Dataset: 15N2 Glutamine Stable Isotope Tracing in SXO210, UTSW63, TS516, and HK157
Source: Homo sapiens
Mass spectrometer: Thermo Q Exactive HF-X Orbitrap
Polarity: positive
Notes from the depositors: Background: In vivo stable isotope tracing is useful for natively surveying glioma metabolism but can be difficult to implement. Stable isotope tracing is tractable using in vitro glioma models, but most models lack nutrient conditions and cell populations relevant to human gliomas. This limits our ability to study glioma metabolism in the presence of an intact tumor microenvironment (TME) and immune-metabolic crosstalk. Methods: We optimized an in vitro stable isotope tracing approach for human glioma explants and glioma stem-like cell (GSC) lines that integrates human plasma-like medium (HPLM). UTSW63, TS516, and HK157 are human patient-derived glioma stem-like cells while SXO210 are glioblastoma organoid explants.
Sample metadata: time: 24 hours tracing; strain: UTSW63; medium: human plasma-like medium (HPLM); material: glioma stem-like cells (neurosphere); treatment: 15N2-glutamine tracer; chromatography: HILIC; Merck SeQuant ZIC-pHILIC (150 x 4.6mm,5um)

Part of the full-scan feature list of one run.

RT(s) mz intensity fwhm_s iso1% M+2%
133 251.054 4.1e4 8 - -
133 248.034 4.0e4 17 - -
133 770.603 3.5e4 25 - -
133 90.074 3.4e4 17 - -
133 725.554 2.8e4 12 - -
133 272.257 2.7e4 14 - -
133 349.182 2.4e4 10 - -
133 575.501 2.1e4 14 - -
133 829.516 2.0e4 8 - -
134 189.073 5.9e4 42 - -
134 813.542 4.2e4 22 - -
134 272.294 4.2e4 14 - -
134 139.122 2.9e4 13 - -
134 184.144 2.8e4 44 - -
134 198.185 2.7e4 14 - -
135 193.001 2.1e5 51 - -
135 206.066 3.2e4 36 - -
135 158.081 2.5e4 7 - -
136 194.997 8.3e4 106 - -
136 172.096 5.2e4 30 - -
136 151.096 3.6e4 7 - -
136 107.085 3.5e4 41 - -
136 109.076 3.0e4 7 - -
136 114.055 2.8e4 12 - -
136 144.065 2.1e4 33 - -
137 200.967 3.5e4 29 - -
137 834.595 3.1e4 7 - -
137 213.122 2.5e4 19 - -
137 192.138 2.0e4 13 - -
138 146.081 5.0e4 19 - -
138 128.953 4.4e4 16 - -
138 285.093 3.4e4 5 - -
138 212.151 2.5e4 43 - -
138 97.064 2.3e4 21 - -
140 74.097 1.1e5 16 - -
140 135.101 3.8e4 21 - -
140 123.091 2.0e4 28 - -
141 124.039 3.7e4 12 - -
141 193.133 3.5e4 16 - -
141 129.065 3.0e4 20 - -
141 118.068 2.5e4 28 - -
141 466.328 2.3e4 8 - -
141 486.292 2.0e4 15 - -
142 139.987 8.0e4 78 - -
142 304.203 7.4e4 15 - -
142 178.985 4.1e4 88 - -
142 773.622 3.7e4 19 - -
142 92.057 2.4e4 18 - -
142 383.216 2.4e4 18 - -
142 300.861 2.1e4 10 - -
143 663.451 4.0e4 61 - -
143 755.536 3.0e4 9 - -
143 181.993 2.8e4 18 - -
143 113.059 2.8e4 60 - -
143 212.101 2.7e4 8 - -
143 775.637 2.7e4 21 - -
144 170.128 2.8e5 11 - -
144 72.044 3.4e4 37 - -
144 235.079 3.1e4 43 - -
144 361.273 3.0e4 14 - -
144 172.975 2.7e4 12 - -
144 314.145 2.4e4 51 - -
144 838.629 2.1e4 12 - -
145 212.164 3.1e4 18 - -
145 169.133 2.7e4 27 - -
145 268.103 2.7e4 69 - -
145 132.076 2.6e4 21 - -
145 211.136 2.2e4 21 - -
147 115.094 5.5e4 34 - -
147 258.278 2.5e4 14 - -
148 218.153 2.4e4 6 - -
149 224.849 4.5e4 23 - -
149 250.024 3.4e4 47 - -
149 141.983 3.2e4 33 - -
149 169.001 3.2e4 16 - -
149 504.307 2.7e4 6 - -
149 482.403 2.5e4 19 - -
149 85.039 2.2e4 8 - -
149 138.091 2.0e4 7 - -
150 286.309 6.0e4 41 - -
150 98.060 3.6e4 23 - -
150 304.286 3.5e4 20 - -
150 209.153 3.0e4 25 - -
150 349.182 2.5e4 27 - -
150 313.328 2.1e4 14 - -
151 214.983 9.5e4 146 - -
151 815.633 2.5e4 20 - -
151 526.429 2.1e4 8 - -
151 526.312 2.1e4 16 - -
153 270.102 3.4e4 11 - -
153 284.988 3.2e4 63 - -
153 226.054 2.5e4 34 - -
153 173.078 2.3e4 22 - -
153 156.990 2.3e4 26 - -
154 75.055 1.2e5 9 - -
154 98.984 3.1e4 61 - -
154 82.945 2.9e4 33 - -
154 405.198 2.3e4 8 - -
154 100.039 2.1e4 12 - -
155 130.086 1.8e5 18 - -
